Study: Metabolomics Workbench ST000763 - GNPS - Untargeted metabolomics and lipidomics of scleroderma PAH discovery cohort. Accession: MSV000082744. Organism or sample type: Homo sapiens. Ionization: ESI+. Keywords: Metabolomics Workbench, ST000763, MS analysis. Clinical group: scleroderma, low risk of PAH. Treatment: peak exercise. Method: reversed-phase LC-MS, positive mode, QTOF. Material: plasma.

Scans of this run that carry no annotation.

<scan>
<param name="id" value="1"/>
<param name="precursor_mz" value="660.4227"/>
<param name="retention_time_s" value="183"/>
<x>88.113 184.076 554.266 573.319 597.382 625.450 660.422</x>
<RelativeIntensity>15 1 2 2 2 3 100</RelativeIntensity>
</scan>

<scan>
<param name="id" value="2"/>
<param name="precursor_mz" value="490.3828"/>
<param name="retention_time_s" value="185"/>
<x>100.113 299.262 309.248 310.253 313.271 383.110 405.220 407.221 430.285 455.310 455.334 455.360 473.144 490.386</x>
<RelativeIntensity>35 5 4 3 4 2 5 4 7 5 6 10 4 100</RelativeIntensity>
</scan>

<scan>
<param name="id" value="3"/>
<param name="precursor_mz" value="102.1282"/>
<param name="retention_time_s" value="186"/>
<x>58.068 60.048 60.084 74.096 102.130</x>
<RelativeIntensity>4 42 24 2 100</RelativeIntensity>
</scan>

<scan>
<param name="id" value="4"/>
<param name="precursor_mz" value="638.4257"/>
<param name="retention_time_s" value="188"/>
<x>59.064 363.144 419.233 475.302 553.271 578.227 582.232 582.259 593.366 603.157 603.505 621.297 621.317 638.423</x>
<RelativeIntensity>14 2 1 2 4 3 3 5 10 1 2 5 8 100</RelativeIntensity>
</scan>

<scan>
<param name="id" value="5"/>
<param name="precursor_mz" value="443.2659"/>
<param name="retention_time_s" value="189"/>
<x>309.210 323.225 383.245 383.282</x>
<RelativeIntensity>37 100 18 4</RelativeIntensity>
</scan>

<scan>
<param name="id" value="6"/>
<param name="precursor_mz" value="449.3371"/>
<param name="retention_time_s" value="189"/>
<x>59.064 104.994 137.014 315.223 367.282 389.259 432.349 449.342</x>
<RelativeIntensity>34 9 3 9 100 29 7 77</RelativeIntensity>
</scan>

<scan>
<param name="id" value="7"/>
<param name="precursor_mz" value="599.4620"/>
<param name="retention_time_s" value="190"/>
<x>219.174 220.177 221.181 581.454 582.380 599.461</x>
<RelativeIntensity>31 35 14 1 4 100</RelativeIntensity>
</scan>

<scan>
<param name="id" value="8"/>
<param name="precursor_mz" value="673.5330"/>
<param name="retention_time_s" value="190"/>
<x>329.242 367.282 389.264 613.501 673.533</x>
<RelativeIntensity>100 17 5 4 63</RelativeIntensity>
</scan>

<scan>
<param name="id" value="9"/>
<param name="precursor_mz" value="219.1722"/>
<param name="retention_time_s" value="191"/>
<x>54.989 98.976 119.084 121.103 133.100 149.092 158.997 159.034 161.135 173.097 187.110 188.116 203.143 219.175</x>
<RelativeIntensity>2 51 6 2 3 2 9 17 2 2 2 2 27 100</RelativeIntensity>
</scan>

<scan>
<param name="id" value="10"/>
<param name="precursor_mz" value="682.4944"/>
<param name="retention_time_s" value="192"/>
<x>119.085 324.185 327.289 338.202 398.222 430.249 581.253 609.257 637.315 664.480 665.321 682.491</x>
<RelativeIntensity>4 10 6 9 3 4 2 3 3 12 65 100</RelativeIntensity>
</scan>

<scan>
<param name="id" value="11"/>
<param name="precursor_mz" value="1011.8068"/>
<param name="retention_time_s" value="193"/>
<x>309.213 667.517 727.535 951.607 951.709 951.793 1011.807</x>
<RelativeIntensity>3 89 11 6 13 3 100</RelativeIntensity>
</scan>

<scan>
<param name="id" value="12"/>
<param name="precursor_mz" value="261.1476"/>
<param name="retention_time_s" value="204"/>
<x>98.977 99.978 140.003 141.001 159.031 159.992 160.038 201.065 244.126</x>
<RelativeIntensity>100 28 36 30 14 13 5 24 3</RelativeIntensity>
</scan>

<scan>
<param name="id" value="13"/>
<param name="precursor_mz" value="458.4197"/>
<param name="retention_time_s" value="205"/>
<x>88.114 173.037 174.045 285.172 397.287 398.192 398.293 423.351 423.377 441.326 458.418</x>
<RelativeIntensity>97 6 4 5 4 6 45 7 7 16 100</RelativeIntensity>
</scan>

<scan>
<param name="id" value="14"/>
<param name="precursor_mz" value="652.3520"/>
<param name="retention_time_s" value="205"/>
<x>88.113 589.365 652.350</x>
<RelativeIntensity>20 2 100</RelativeIntensity>
</scan>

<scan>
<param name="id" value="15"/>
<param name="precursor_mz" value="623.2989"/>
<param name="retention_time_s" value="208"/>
<x>59.062 233.078 279.226 503.360 561.233 563.169 563.215 563.233 588.495 588.505 623.301</x>
<RelativeIntensity>11 3 1 1 1 2 10 3 2 4 100</RelativeIntensity>
</scan>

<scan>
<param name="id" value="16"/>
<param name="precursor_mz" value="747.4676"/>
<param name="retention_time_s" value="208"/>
<x>133.063 177.091 276.096 400.152 438.195 456.201 506.188 562.252 600.309 618.315 674.377 730.340 730.437 747.475</x>
<RelativeIntensity>4 9 8 5 4 6 39 43 7 100 45 4 20 63</RelativeIntensity>
</scan>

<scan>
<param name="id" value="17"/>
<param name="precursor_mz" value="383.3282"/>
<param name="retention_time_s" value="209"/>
<x>67.053 81.073 88.114 109.105 116.053 127.111 195.108 296.181 296.198 323.227 324.236 325.289 365.330 383.333</x>
<RelativeIntensity>2 2 5 8 2 2 4 2 2 11 3 5 4 100</RelativeIntensity>
</scan>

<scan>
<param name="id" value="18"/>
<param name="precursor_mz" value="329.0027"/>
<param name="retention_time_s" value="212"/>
<x>80.977 98.985 174.992 176.990 206.989 247.014 251.000 252.998 329.005</x>
<RelativeIntensity>6 100 39 20 3 4 23 47 87</RelativeIntensity>
</scan>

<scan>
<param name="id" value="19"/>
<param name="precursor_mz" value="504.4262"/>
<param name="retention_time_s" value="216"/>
<x>59.063 88.116 149.023 165.092 187.151 324.216 327.285 353.212 424.358 428.364 446.373 469.342 469.353 504.422</x>
<RelativeIntensity>4 4 4 5 3 4 5 4 3 100 54 5 6 51</RelativeIntensity>
</scan>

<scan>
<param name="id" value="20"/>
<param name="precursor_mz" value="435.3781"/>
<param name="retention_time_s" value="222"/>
<x>59.064 84.080 88.112 148.122 348.205 352.161 352.193 352.205 352.225 393.214 435.382</x>
<RelativeIntensity>1 3 6 1 2 3 2 2 4 3 100</RelativeIntensity>
</scan>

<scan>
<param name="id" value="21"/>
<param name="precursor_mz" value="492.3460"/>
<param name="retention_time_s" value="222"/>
<x>102.129 307.107 363.171 363.191 419.238 475.302</x>
<RelativeIntensity>100 4 10 4 6 14</RelativeIntensity>
</scan>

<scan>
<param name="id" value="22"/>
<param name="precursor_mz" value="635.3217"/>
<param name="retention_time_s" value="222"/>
<x>163.111 215.139 219.176 223.058 271.208 279.113 335.177 361.096 467.146 523.200 575.197 579.263 635.325</x>
<RelativeIntensity>3 1 4 2 1 2 1 4 8 14 1 16 100</RelativeIntensity>
</scan>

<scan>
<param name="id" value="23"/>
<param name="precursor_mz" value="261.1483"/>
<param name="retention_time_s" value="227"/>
<x>98.977 99.980 140.004 141.006 141.040 158.999 159.034 160.001 160.031 160.044 177.081 201.024 201.062 201.107</x>
<RelativeIntensity>100 20 10 24 11 11 34 27 23 6 7 17 35 7</RelativeIntensity>
</scan>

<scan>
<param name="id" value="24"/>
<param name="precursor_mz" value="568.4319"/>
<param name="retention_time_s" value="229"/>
<x>88.115 279.242 473.436 487.462 497.430 497.442 508.231 515.451 523.437 533.455 533.505 551.119 551.434 551.461</x>
<RelativeIntensity>73 16 15 15 14 29 12 66 9 100 9 9 11 38</RelativeIntensity>
</scan>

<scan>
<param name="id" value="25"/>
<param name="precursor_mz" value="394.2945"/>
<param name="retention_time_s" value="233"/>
<x>88.114 133.089 149.024 150.028 151.028 152.032 169.041 195.122 198.120 282.161 311.164 311.205 377.326 394.292</x>
<RelativeIntensity>6 6 41 57 70 22 9 20 5 8 5 6 21 100</RelativeIntensity>
</scan>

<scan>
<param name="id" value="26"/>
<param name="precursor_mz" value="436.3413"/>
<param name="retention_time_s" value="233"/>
<x>71.088 113.134 149.023 167.033 261.148 279.158 391.284 401.303 436.339</x>
<RelativeIntensity>2 3 67 10 4 12 66 2 100</RelativeIntensity>
</scan>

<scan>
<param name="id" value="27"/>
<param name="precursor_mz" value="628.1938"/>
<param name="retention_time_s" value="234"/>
<x>207.032 223.063 266.999 281.052 297.081 341.018 355.070 371.101 429.090 445.120 593.160 611.165 628.190</x>
<RelativeIntensity>7 24 19 19 7 16 95 100 14 27 8 5 71</RelativeIntensity>
</scan>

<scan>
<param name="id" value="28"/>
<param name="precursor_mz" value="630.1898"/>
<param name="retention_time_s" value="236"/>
<x>223.063 268.997 281.050 283.051 343.013 355.068 356.070 357.068 371.101 372.103 373.100 431.083 447.118 630.190</x>
<RelativeIntensity>21 15 13 12 13 42 25 69 47 22 69 13 21 100</RelativeIntensity>
</scan>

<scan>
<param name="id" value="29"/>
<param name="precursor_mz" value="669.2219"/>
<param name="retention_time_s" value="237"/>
<x>59.063 219.174 279.095 413.262 549.260 596.367 669.220</x>
<RelativeIntensity>12 74 8 3 3 32 100</RelativeIntensity>
</scan>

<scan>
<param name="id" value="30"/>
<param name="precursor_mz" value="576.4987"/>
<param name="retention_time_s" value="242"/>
<x>279.232 447.346 523.455 531.275 541.460 559.470 576.497</x>
<RelativeIntensity>46 3 6 6 13 100 73</RelativeIntensity>
</scan>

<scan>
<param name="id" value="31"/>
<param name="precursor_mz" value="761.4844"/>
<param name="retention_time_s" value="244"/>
<x>179.106 219.174 688.392 744.452 761.481</x>
<RelativeIntensity>5 90 4 12 100</RelativeIntensity>
</scan>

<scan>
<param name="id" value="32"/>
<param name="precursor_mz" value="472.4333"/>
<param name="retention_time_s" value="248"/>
<x>60.085 101.108 102.128 197.102 297.188 297.283 352.261 405.341 413.265 414.269 437.386 472.438</x>
<RelativeIntensity>4 5 63 3 6 6 26 7 73 100 17 50</RelativeIntensity>
</scan>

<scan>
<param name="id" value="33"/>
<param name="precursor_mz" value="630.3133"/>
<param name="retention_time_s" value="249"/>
<x>152.070 368.087 531.279 613.438 630.316</x>
<RelativeIntensity>6 100 3 4 83</RelativeIntensity>
</scan>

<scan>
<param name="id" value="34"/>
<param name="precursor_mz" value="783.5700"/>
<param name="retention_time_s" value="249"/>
<x>184.072 393.298 413.265 783.568</x>
<RelativeIntensity>5 100 48 65</RelativeIntensity>
</scan>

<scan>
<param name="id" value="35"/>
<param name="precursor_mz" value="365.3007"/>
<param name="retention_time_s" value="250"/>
<x>84.080 88.111 137.137 138.022 180.039 222.124 239.139 264.214 281.197 282.144 282.219 306.209 347.290 365.302</x>
<RelativeIntensity>4 1 2 2 1 3 1 1 5 11 2 7 4 100</RelativeIntensity>
</scan>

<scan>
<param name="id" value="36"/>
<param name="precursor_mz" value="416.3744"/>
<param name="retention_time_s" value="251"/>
<x>57.073 83.089 88.115 119.082 133.106 239.234 255.196 346.198 371.309 381.381 399.247 399.313 399.337 416.371</x>
<RelativeIntensity>16 4 95 15 9 6 3 15 34 12 24 12 71 100</RelativeIntensity>
</scan>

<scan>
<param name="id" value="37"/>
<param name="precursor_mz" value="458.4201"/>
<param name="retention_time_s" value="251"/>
<x>88.080 88.114 113.101 174.037 285.183 286.156 375.206 397.306 398.285 398.301 423.384 428.288 441.320 458.418</x>
<RelativeIntensity>6 82 6 8 5 5 22 21 20 34 16 13 14 100</RelativeIntensity>
</scan>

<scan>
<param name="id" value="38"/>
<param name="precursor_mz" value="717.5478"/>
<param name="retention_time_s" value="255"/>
<x>184.073 463.325 574.401 699.546 700.367 717.553</x>
<RelativeIntensity>38 27 1 6 1 100</RelativeIntensity>
</scan>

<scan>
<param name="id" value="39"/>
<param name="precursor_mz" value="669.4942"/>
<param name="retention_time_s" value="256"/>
<x>486.426 610.415 669.490</x>
<RelativeIntensity>18 32 100</RelativeIntensity>
</scan>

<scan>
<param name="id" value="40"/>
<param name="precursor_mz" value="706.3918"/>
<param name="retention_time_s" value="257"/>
<x>88.114 184.074 309.194 413.259 613.155 617.426 621.425 643.436 644.203 646.141 648.523 689.450 689.473 706.394</x>
<RelativeIntensity>19 5 2 4 2 5 5 4 2 2 2 2 5 100</RelativeIntensity>
</scan>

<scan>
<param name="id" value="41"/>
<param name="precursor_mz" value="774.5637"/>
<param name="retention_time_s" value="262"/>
<x>184.073 756.551 774.559</x>
<RelativeIntensity>21 74 100</RelativeIntensity>
</scan>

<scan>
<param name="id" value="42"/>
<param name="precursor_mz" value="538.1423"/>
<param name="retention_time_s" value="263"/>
<x>191.006 207.033 223.064 281.050 297.080 299.065 451.267 503.096 503.445 521.113 538.138</x>
<RelativeIntensity>4 53 82 100 10 12 7 8 5 31 52</RelativeIntensity>
</scan>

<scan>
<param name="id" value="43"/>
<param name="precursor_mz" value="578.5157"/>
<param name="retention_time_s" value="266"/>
<x>279.228 525.464 543.475 561.483 578.510</x>
<RelativeIntensity>3 9 21 100 54</RelativeIntensity>
</scan>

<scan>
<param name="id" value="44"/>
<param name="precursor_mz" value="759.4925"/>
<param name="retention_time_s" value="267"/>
<x>177.125 184.074 185.077 219.174 369.241 655.389 686.413 695.500 699.346 729.455 741.528 742.424 742.482</x>
<RelativeIntensity>12 58 9 100 4 9 6 7 4 3 4 4 19</RelativeIntensity>
</scan>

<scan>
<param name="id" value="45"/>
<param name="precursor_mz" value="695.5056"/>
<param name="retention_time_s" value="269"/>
<x>512.443 580.537 636.433 693.300 695.507</x>
<RelativeIntensity>16 10 25 1 100</RelativeIntensity>
</scan>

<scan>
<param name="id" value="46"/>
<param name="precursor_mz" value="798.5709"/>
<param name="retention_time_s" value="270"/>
<x>149.023 167.035 184.072 261.148 279.159 391.284 780.549 798.562</x>
<RelativeIntensity>21 6 14 3 6 89 42 100</RelativeIntensity>
</scan>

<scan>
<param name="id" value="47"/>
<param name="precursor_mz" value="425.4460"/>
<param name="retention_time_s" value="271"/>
<x>88.113 101.105 102.130 155.084 239.153 240.162 338.196 362.310 407.264 408.296 408.342 408.406 425.441 425.449</x>
<RelativeIntensity>100 6 23 7 13 7 13 8 23 9 9 6 20 6</RelativeIntensity>
</scan>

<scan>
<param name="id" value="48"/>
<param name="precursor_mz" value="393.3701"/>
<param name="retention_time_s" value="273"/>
<x>57.074 71.088 109.101 113.133 149.023 150.027 151.027 167.034 168.037 169.040 262.152 280.160 281.167 393.373</x>
<RelativeIntensity>5 4 13 3 100 92 58 10 15 8 5 5 10 22</RelativeIntensity>
</scan>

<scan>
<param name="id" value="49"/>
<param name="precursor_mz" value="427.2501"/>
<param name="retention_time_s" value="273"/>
<x>88.116 164.987 176.983 178.999 194.999 247.061 329.128 427.253</x>
<RelativeIntensity>3 9 1 26 2 12 6 100</RelativeIntensity>
</scan>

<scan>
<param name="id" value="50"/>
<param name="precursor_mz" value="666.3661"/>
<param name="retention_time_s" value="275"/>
<x>433.153 453.122 509.183 565.247 621.309 666.365</x>
<RelativeIntensity>3 3 11 8 94 100</RelativeIntensity>
</scan>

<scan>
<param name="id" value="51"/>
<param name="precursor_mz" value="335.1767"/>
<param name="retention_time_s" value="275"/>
<x>149.027 192.040 205.045 213.157 215.145 223.062 243.172 252.129 252.206 271.205 277.134 279.120 283.154 335.177</x>
<RelativeIntensity>24 5 5 6 6 5 14 8 9 41 7 14 6 100</RelativeIntensity>
</scan>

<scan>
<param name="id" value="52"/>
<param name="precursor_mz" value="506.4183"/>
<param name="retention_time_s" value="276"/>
<x>88.113 116.144 171.136 321.036 335.169 377.089 386.301 418.370 433.131 433.157 433.170 489.218 506.420</x>
<RelativeIntensity>85 8 4 20 5 31 6 8 6 3 6 27 100</RelativeIntensity>
</scan>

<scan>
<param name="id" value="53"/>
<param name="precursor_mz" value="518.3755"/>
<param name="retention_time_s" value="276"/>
<x>100.114 102.091 102.096 219.176 295.198 361.185 361.204 417.146 417.242 417.283 473.314 473.334 518.379</x>
<RelativeIntensity>20 6 4 8 3 41 7 31 12 12 100 6 30</RelativeIntensity>
</scan>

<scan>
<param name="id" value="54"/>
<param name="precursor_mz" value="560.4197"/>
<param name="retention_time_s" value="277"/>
<x>88.114 383.313 560.423</x>
<RelativeIntensity>14 4 100</RelativeIntensity>
</scan>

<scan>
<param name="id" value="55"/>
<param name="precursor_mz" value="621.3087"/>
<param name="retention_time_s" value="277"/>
<x>215.144 223.052 241.195 243.175 271.206 279.115 297.125 335.178 397.060 433.154 453.122 509.184 565.246 621.307</x>
<RelativeIntensity>5 12 2 2 12 14 2 17 5 6 22 57 42 100</RelativeIntensity>
</scan>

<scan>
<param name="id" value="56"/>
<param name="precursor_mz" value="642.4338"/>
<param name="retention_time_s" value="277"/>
<x>512.191 513.197 568.264 569.258 624.319 625.319 625.406 642.428</x>
<RelativeIntensity>10 10 4 13 5 100 6 5</RelativeIntensity>
</scan>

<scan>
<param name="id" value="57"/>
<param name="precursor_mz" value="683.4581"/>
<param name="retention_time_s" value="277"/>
<x>500.438 510.185 511.188 566.250 567.253 621.310 622.312 623.315 624.432</x>
<RelativeIntensity>4 10 15 5 17 4 19 100 4</RelativeIntensity>
</scan>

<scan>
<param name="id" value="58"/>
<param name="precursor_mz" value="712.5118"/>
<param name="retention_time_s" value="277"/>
<x>88.114 89.119 90.124 509.184 565.246 621.306 621.327 643.260 644.261 644.287 659.523 668.294 694.362 694.400</x>
<RelativeIntensity>78 29 12 17 23 66 21 15 12 27 12 23 100 30</RelativeIntensity>
</scan>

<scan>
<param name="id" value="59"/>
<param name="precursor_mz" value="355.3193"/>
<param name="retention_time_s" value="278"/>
<x>267.270 295.193 303.315 337.309 338.339</x>
<RelativeIntensity>12 13 30 100 85</RelativeIntensity>
</scan>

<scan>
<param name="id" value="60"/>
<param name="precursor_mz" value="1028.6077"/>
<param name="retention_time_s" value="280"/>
<x>509.185 565.245 621.308 638.335 1028.612</x>
<RelativeIntensity>5 8 100 35 13</RelativeIntensity>
</scan>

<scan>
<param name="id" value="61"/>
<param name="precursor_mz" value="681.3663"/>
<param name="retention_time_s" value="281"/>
<x>223.052 271.207 279.115 335.177 453.122 509.184 565.246 621.308 681.371</x>
<RelativeIntensity>6 7 8 12 13 40 40 100 8</RelativeIntensity>
</scan>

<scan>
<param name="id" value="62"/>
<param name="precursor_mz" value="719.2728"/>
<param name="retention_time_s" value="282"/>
<x>99.091 184.074 367.096 371.050 659.237 701.557 719.274</x>
<RelativeIntensity>1 33 2 1 2 3 100</RelativeIntensity>
</scan>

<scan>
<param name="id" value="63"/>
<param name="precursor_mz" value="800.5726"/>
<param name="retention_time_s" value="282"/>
<x>184.074 621.303 641.510 782.567 800.573</x>
<RelativeIntensity>27 3 5 91 100</RelativeIntensity>
</scan>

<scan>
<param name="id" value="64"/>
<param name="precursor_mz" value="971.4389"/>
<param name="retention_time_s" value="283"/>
<x>350.342 351.208 351.344 509.184 565.243 621.306 622.310 638.334 639.362 643.260 643.289 645.293 683.239 971.444</x>
<RelativeIntensity>63 13 54 14 7 100 53 25 13 7 8 9 19 35</RelativeIntensity>
</scan>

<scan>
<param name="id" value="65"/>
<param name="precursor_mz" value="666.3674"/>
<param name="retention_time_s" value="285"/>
<x>509.184 565.246 621.308 666.366</x>
<RelativeIntensity>12 9 100 98</RelativeIntensity>
</scan>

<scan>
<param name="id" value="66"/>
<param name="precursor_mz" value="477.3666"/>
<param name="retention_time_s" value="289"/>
<x>59.063 113.098 223.055 271.206 279.114 305.033 335.175 361.098 394.203 417.160 445.350 445.375 460.297 477.368</x>
<RelativeIntensity>36 2 3 2 7 2 7 5 2 14 2 2 2 100</RelativeIntensity>
</scan>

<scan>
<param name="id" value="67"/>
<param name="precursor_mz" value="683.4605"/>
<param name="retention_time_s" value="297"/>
<x>59.064 293.209 509.181 510.195 511.184 566.250 567.252 579.534 610.267 610.295 622.325 623.313 623.429 683.469</x>
<RelativeIntensity>4 2 2 3 1 2 2 2 2 2 4 27 6 100</RelativeIntensity>
</scan>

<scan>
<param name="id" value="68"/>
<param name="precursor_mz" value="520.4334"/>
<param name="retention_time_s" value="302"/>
<x>88.114 89.062 102.128 184.073 447.266 503.301 503.328 503.376 520.438</x>
<RelativeIntensity>100 4 3 10 7 26 26 5 94</RelativeIntensity>
</scan>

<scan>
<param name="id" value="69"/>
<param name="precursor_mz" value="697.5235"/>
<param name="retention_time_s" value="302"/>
<x>514.458 638.450 697.522</x>
<RelativeIntensity>25 43 100</RelativeIntensity>
</scan>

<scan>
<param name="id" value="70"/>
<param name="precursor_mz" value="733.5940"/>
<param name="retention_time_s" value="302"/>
<x>184.073 675.542 733.596</x>
<RelativeIntensity>26 100 16</RelativeIntensity>
</scan>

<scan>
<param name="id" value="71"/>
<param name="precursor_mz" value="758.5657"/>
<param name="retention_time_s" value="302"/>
<x>184.073 515.469 639.450 675.540 697.526 698.525 700.495 706.509 758.563</x>
<RelativeIntensity>15 2 5 2 2 34 1 1 100</RelativeIntensity>
</scan>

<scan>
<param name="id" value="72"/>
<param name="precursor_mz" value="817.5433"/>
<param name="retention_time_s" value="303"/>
<x>163.112 219.175 364.184 470.227 503.294 526.289 576.271 632.331 688.390 713.491 744.457 757.537 800.522 817.542</x>
<RelativeIntensity>6 16 3 6 5 7 16 28 71 9 23 7 10 100</RelativeIntensity>
</scan>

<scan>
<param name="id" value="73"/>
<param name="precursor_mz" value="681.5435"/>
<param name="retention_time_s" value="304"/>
<x>433.163 468.476 474.469 492.475 498.487 509.188 565.254 621.311 622.473 639.321 681.550</x>
<RelativeIntensity>1 2 2 1 19 2 2 11 34 2 100</RelativeIntensity>
</scan>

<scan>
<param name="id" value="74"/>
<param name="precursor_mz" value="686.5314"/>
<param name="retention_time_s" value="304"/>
<x>184.072 492.476 514.461 638.452 675.538 676.539 686.527</x>
<RelativeIntensity>33 3 27 43 100 7 25</RelativeIntensity>
</scan>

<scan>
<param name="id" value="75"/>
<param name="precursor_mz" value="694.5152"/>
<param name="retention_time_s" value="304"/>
<x>184.074 236.234 280.265 346.003 418.202 448.774 474.468 492.477 579.532 624.406 654.411 664.974 692.296 694.514</x>
<RelativeIntensity>1 1 1 1 1 3 8 7 22 1 3 7 1 100</RelativeIntensity>
</scan>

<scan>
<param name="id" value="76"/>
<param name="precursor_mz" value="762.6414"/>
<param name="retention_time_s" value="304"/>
<x>184.073 675.541 732.482 762.637</x>
<RelativeIntensity>25 100 3 6</RelativeIntensity>
</scan>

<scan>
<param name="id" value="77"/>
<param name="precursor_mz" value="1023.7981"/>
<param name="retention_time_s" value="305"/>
<x>184.074 501.489 514.462 518.502 519.485 519.506 537.496 638.453 675.543 676.554 681.574 697.519 1005.652 1023.796</x>
<RelativeIntensity>13 3 5 8 13 8 4 27 78 6 6 100 21 47</RelativeIntensity>
</scan>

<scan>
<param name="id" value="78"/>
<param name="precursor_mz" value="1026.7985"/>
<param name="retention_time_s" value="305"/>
<x>622.465 638.448 638.476 639.461 675.555 681.550 697.524 698.522 699.536 1026.802</x>
<RelativeIntensity>7 15 4 6 4 26 100 19 4 91</RelativeIntensity>
</scan>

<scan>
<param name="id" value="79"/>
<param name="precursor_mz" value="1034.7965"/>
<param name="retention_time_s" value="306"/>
<x>514.459 638.448 644.295 697.518 698.521 1034.790</x>
<RelativeIntensity>5 14 4 100 6 47</RelativeIntensity>
</scan>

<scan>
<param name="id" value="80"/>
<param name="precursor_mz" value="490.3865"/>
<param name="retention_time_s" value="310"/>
<x>83.089 100.113 165.089 490.386</x>
<RelativeIntensity>5 53 6 100</RelativeIntensity>
</scan>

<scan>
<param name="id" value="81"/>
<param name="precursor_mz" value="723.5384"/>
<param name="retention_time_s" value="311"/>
<x>540.473 664.465 723.537</x>
<RelativeIntensity>23 37 100</RelativeIntensity>
</scan>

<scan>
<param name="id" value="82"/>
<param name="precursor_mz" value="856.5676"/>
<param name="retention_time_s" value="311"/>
<x>166.061 184.074 186.081 697.393 698.449 723.552 753.528 754.539 755.542 798.561 798.577 810.563 825.481</x>
<RelativeIntensity>7 100 15 32 21 15 7 100 37 46 57 15 23</RelativeIntensity>
</scan>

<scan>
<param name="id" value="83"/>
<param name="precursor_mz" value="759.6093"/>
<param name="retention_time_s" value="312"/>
<x>184.073 701.558 759.608</x>
<RelativeIntensity>26 100 18</RelativeIntensity>
</scan>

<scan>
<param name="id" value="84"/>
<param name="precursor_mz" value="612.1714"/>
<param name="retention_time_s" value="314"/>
<x>207.033 223.065 266.996 281.050 297.081 299.056 355.070 371.108 373.072 595.127 595.148 612.165</x>
<RelativeIntensity>21 25 14 100 60 8 90 3 3 14 4 76</RelativeIntensity>
</scan>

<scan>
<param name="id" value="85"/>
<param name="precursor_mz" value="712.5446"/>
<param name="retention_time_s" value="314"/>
<x>184.074 500.485 540.471 653.478 664.467 695.509 701.560 702.558 712.539</x>
<RelativeIntensity>43 5 20 3 41 5 100 10 81</RelativeIntensity>
</scan>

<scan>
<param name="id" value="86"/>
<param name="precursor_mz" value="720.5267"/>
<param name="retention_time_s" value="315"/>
<x>100.114 184.075 280.266 346.012 391.286 461.790 500.481 518.493 621.344 628.999 680.432 690.993 691.507 720.532</x>
<RelativeIntensity>1 3 1 1 1 2 6 6 9 1 2 4 1 100</RelativeIntensity>
</scan>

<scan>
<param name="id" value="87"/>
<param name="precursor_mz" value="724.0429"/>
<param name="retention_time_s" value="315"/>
<x>146.984 540.477 541.480 664.468 665.473 724.042</x>
<RelativeIntensity>3 82 62 98 100 17</RelativeIntensity>
</scan>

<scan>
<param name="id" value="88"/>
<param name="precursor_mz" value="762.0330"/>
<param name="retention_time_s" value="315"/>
<x>184.074 219.172 633.333 664.461 665.466 689.391 702.560 703.575 704.525 723.540 724.537 724.556 732.024 762.035</x>
<RelativeIntensity>25 17 16 27 23 15 15 40 100 38 16 30 29 77</RelativeIntensity>
</scan>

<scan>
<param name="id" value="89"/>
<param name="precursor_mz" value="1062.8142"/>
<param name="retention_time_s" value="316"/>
<x>184.074 540.463 664.465 665.460 699.545 701.558 702.551 712.550 723.540 723.575 724.503 724.549 725.547 1062.819</x>
<RelativeIntensity>11 4 22 4 9 100 7 3 85 8 4 13 12 91</RelativeIntensity>
</scan>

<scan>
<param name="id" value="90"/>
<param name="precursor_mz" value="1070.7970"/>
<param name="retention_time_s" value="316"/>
<x>500.482 518.506 621.349 679.396 680.384 680.413 680.454 720.529 723.541 724.526 724.562 812.062 863.505 1070.806</x>
<RelativeIntensity>1 1 2 2 2 3 1 7 6 1 3 1 2 100</RelativeIntensity>
</scan>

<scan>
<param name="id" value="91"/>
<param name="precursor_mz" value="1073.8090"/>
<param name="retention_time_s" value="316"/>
<x>540.481 664.460 723.539 724.542 1073.810</x>
<RelativeIntensity>5 11 100 6 51</RelativeIntensity>
</scan>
